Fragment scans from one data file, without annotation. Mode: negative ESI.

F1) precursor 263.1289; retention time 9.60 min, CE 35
strong (>30%): 145.075
medium (5-30%): 127.063 245.116
weak (<5%): 146.079

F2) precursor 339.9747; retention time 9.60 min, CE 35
strong (>30%): 249.979
medium (5-30%): 227.997 250.982
weak (<5%): 113.024 229.000 267.892

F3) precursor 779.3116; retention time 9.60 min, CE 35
strong (>30%): 488.189
medium (5-30%): 308.110 489.193
weak (<5%): 309.114 735.316

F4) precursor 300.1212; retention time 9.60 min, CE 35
strong (>30%): 220.156
medium (5-30%): 221.160
weak (<5%): 199.012

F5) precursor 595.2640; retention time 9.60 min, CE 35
strong (>30%): 433.196
medium (5-30%): 434.199
weak (<5%): 331.070

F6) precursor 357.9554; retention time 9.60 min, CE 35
strong (>30%): 227.997
medium (5-30%): 229.000 277.998 311.949
weak (<5%): 180.912

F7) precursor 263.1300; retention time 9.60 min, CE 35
strong (>30%): 145.014
medium (5-30%): 245.041

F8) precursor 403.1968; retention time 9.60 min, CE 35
strong (>30%): 193.051 227.148
medium (5-30%): 113.033 175.039 221.861 228.016 228.151
weak (<5%): 194.055 219.864 220.863 273.928 300.957 301.959 302.952 376.015

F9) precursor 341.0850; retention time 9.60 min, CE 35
strong (>30%): 139.984 146.082 160.842 211.021 239.016
medium (5-30%): 122.957 130.033 193.995 205.028 217.119 227.997 240.020 250.982 267.011 275.107 307.097 323.073
weak (<5%): 115.051

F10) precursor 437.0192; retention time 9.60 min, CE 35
strong (>30%): 299.889 339.051
medium (5-30%): 172.991 260.873 261.075 301.904 314.107 316.103 317.033 319.999 325.047 338.837 390.770 391.975 392.977 401.943 410.873 418.962

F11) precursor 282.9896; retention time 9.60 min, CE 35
strong (>30%): 238.999
medium (5-30%): 155.014 157.027 164.038 204.030 204.066 223.976 236.866 236.983 240.003 247.838 254.880 257.010 264.978 265.106
weak (<5%): 125.873 238.944 239.128

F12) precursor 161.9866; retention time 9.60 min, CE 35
strong (>30%): 81.926

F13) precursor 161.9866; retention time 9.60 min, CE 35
strong (>30%): 81.986

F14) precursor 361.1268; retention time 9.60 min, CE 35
strong (>30%): 317.132
medium (5-30%): 273.138 318.136
weak (<5%): 274.142 318.060

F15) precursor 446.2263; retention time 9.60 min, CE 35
strong (>30%): 175.043 355.975 401.095 428.213 429.184
medium (5-30%): 228.021 264.000 265.030 270.178 271.182 356.942 377.183 378.187 378.957 379.198 383.040 401.017 403.030

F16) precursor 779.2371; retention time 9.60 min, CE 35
strong (>30%): 488.140
medium (5-30%): 308.077 489.143
weak (<5%): 735.245

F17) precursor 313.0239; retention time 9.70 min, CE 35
strong (>30%): 233.059
medium (5-30%): 234.063 234.170
weak (<5%): 113.033 137.035 268.075 277.926 295.065

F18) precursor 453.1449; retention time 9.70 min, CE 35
strong (>30%): 181.066 277.096
medium (5-30%): 175.039 278.099 338.106 340.121 407.052 407.108 434.171 435.133 435.173
weak (<5%): 182.069 227.043 241.140 277.132 337.101 362.053 409.145

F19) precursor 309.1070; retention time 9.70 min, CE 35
strong (>30%): 241.119
medium (5-30%): 242.123
weak (<5%): 263.101

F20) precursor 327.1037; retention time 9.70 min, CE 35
strong (>30%): 113.035 151.055 175.042
medium (5-30%): 95.023 152.058
weak (<5%): 114.039 194.064 246.889 258.032 259.035 308.149 309.091

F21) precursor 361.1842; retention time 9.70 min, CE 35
strong (>30%): 113.035 157.029 285.161 301.158 317.133 343.172
medium (5-30%): 129.031 175.041 241.142 302.161 315.072 318.060 325.160 344.175
weak (<5%): 193.053 273.139 317.053 318.137

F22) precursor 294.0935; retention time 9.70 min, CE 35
strong (>30%): 106.991 124.019 152.017 276.081
medium (5-30%): 228.109 250.099 251.073
weak (<5%): 168.119 180.014 184.115 186.095 186.131 194.031 213.097 249.057 277.084 294.093

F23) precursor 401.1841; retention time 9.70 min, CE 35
strong (>30%): 193.054 225.135 300.960
medium (5-30%): 113.036 175.042 219.867 333.022 333.085 382.218 384.004
weak (<5%): 194.057 225.098 226.139 264.044 271.932 271.950 383.173 383.194

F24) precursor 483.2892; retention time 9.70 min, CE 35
strong (>30%): 241.139
medium (5-30%): 242.143 423.181
weak (<5%): 145.072 301.912 339.117 465.196

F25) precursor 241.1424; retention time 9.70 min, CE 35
strong (>30%): 145.075
medium (5-30%): 127.063 197.148 223.130
weak (<5%): 146.079

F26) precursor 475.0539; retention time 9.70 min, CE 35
strong (>30%): 294.974 299.021
medium (5-30%): 232.874 299.076 300.024 337.904 374.806 376.802 439.918
weak (<5%): 175.024 178.963 232.973 354.782 355.104 395.978 430.741 438.929 456.992

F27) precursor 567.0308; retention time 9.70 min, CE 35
strong (>30%): 446.010
medium (5-30%): 447.013

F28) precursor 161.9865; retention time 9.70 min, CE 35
strong (>30%): 81.959

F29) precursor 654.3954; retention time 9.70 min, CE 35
strong (>30%): 610.367
medium (5-30%): 390.772 611.370
weak (<5%): 283.177 389.771 477.895 533.697 534.703

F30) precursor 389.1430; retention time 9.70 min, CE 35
strong (>30%): 213.094
medium (5-30%): 113.032 169.100 175.038 214.097 353.030 371.039 371.168
weak (<5%): 164.908 220.963 322.052 346.058

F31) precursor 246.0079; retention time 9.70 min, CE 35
strong (>30%): 165.996
weak (<5%): 166.943

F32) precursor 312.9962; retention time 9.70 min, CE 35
strong (>30%): 233.039
medium (5-30%): 234.042
weak (<5%): 137.024

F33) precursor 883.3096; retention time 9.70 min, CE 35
strong (>30%): 865.296
medium (5-30%): 787.319 805.330 831.308 839.318 847.284 866.298
weak (<5%): 554.272 598.261 632.249 753.332 755.346 761.340 788.322 799.338 821.304 832.311

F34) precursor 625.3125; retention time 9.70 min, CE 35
strong (>30%): 361.179
medium (5-30%): 241.137 362.183
weak (<5%): 361.098

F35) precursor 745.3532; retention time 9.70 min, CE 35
strong (>30%): 361.178
medium (5-30%): 362.182 481.139
weak (<5%): 503.122 625.309 699.243

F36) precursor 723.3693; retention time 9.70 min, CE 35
strong (>30%): 361.179
medium (5-30%): 362.182 678.227
weak (<5%): 481.076

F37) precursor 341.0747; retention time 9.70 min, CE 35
strong (>30%): 279.068 295.064 305.050 323.062
medium (5-30%): 100.940 183.986 209.967 226.995 227.123 227.979 238.997 261.056 277.052 280.070 296.071 297.079 306.052 324.064

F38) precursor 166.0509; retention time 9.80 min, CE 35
strong (>30%): 123.996

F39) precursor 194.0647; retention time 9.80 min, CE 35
strong (>30%): 149.960
weak (<5%): 151.001

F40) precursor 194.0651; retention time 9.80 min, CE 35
strong (>30%): 150.001

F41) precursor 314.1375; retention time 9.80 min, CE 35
strong (>30%): 234.156
weak (<5%): 234.992 235.013

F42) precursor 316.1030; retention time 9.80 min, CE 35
strong (>30%): 234.150 235.153
medium (5-30%): 236.156

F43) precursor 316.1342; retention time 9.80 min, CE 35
strong (>30%): 234.173 235.177
medium (5-30%): 236.180

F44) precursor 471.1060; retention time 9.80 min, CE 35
strong (>30%): 241.119
medium (5-30%): 145.061 206.996 242.122 403.197

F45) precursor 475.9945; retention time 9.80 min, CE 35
strong (>30%): 246.007
medium (5-30%): 166.050 247.010
weak (<5%): 283.069 356.125 395.057 409.075 431.157 439.135

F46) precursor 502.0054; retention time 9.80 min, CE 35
strong (>30%): 464.031 466.027
medium (5-30%): 465.034 467.030
weak (<5%): 216.909 383.098

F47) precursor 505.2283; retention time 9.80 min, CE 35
strong (>30%): 241.118
medium (5-30%): 242.122 379.064 437.022 459.116 468.960
weak (<5%): 145.061 197.128 240.935 263.102 437.814 438.028 445.129 446.977 459.034 460.120 461.133 487.216

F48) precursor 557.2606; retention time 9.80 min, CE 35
strong (>30%): 254.856
medium (5-30%): 172.991 333.207 351.217 381.228 465.249 488.987 490.045 497.238 514.066 538.910 539.249
weak (<5%): 216.908 270.828 414.759 437.916 539.970 540.252

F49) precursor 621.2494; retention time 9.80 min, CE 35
strong (>30%): 379.100
medium (5-30%): 380.104
weak (<5%): 335.107

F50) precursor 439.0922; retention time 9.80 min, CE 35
strong (>30%): 301.886 365.091 395.101 421.080
medium (5-30%): 208.061 299.889 300.892 349.096 363.075 366.092 371.840 381.085 393.081 396.104 401.943 403.070 403.941 422.083

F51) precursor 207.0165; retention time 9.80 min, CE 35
strong (>30%): 79.965 80.973 179.019
medium (5-30%): 87.053 99.054 125.036 127.052 145.945
weak (<5%): 71.057 96.969 143.048 151.021 161.061 162.999 180.023

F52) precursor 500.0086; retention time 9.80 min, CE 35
strong (>30%): 464.030
medium (5-30%): 465.033
weak (<5%): 380.823

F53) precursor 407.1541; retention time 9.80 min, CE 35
strong (>30%): 339.166
medium (5-30%): 340.169
weak (<5%): 287.023 361.148 369.997

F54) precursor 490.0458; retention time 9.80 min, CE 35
strong (>30%): 446.018
medium (5-30%): 294.974 315.015 357.966 370.078 388.013 392.060 401.992 432.039 447.021
weak (<5%): 294.848 313.940 313.995 391.766 392.778 402.996 409.738

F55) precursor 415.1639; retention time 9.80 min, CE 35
strong (>30%): 239.115
medium (5-30%): 175.042 240.119
weak (<5%): 113.035 221.103 397.151

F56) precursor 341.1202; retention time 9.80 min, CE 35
strong (>30%): 113.035 165.071 175.041
medium (5-30%): 95.023 150.046 283.096 295.065
weak (<5%): 114.039 157.029 166.012 166.074 176.044 227.125 279.071 304.941 323.062

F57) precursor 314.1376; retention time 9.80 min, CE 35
strong (>30%): 234.173
weak (<5%): 235.177

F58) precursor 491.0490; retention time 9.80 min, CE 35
strong (>30%): 294.974 315.016
medium (5-30%): 316.019 371.099 393.080
weak (<5%): 178.963 232.974 247.839 325.904 392.779 446.019

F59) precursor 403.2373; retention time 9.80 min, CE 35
strong (>30%): 385.224
medium (5-30%): 157.031 175.043 186.875 227.152 262.914 302.956 321.054 322.062 323.070 327.214 343.210 345.190 366.021 368.017 386.228
weak (<5%): 283.094 340.070

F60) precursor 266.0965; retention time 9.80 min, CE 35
strong (>30%): 124.020
medium (5-30%): 248.084
weak (<5%): 207.017 219.867 222.007 223.040

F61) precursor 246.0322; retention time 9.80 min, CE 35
strong (>30%): 165.992
weak (<5%): 166.935

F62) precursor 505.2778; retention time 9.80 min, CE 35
strong (>30%): 241.144
medium (5-30%): 242.148
weak (<5%): 145.078 197.150 263.129 487.264

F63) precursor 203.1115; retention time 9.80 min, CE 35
strong (>30%): 141.105 143.084 185.099
medium (5-30%): 144.088
weak (<5%): 123.020 123.056 127.088 142.108 184.894 186.102

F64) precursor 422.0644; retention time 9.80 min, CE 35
strong (>30%): 302.114
medium (5-30%): 303.117 376.763 385.992 404.053
weak (<5%): 247.059 376.038 377.034 383.994 385.037 385.970 403.160 404.184

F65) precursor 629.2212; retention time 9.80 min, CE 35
strong (>30%): 314.106
medium (5-30%): 315.110
weak (<5%): 234.149

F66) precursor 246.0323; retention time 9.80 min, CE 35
strong (>30%): 166.018

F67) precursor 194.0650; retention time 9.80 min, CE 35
strong (>30%): 150.019
weak (<5%): 150.982

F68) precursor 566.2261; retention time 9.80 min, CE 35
strong (>30%): 263.103 302.114
medium (5-30%): 216.909 241.976 242.012 260.873 262.868 264.107 303.117 330.841 387.968 445.884 446.037 467.865 474.976 520.120 520.979 522.822

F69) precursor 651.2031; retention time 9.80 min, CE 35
strong (>30%): 314.106
medium (5-30%): 234.149 315.109

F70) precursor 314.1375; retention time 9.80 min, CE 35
strong (>30%): 234.137

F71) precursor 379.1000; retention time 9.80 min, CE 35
strong (>30%): 335.105
medium (5-30%): 197.025 336.109
weak (<5%): 320.081

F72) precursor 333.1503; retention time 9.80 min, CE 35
strong (>30%): 113.034 157.101 175.041 193.053
medium (5-30%): 158.105 219.949 315.032 315.138
weak (<5%): 95.022 114.038 116.939 157.028 182.044 204.029 253.095 289.051 295.066 316.034

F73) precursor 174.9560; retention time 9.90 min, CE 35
strong (>30%): 130.978
weak (<5%): 147.063 155.996

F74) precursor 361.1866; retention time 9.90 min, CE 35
strong (>30%): 113.037 185.137 285.163 314.982 343.173
medium (5-30%): 157.031 175.043 255.150 282.047 301.159 303.102 314.965 317.054 317.135 318.062 332.994 333.051 344.177
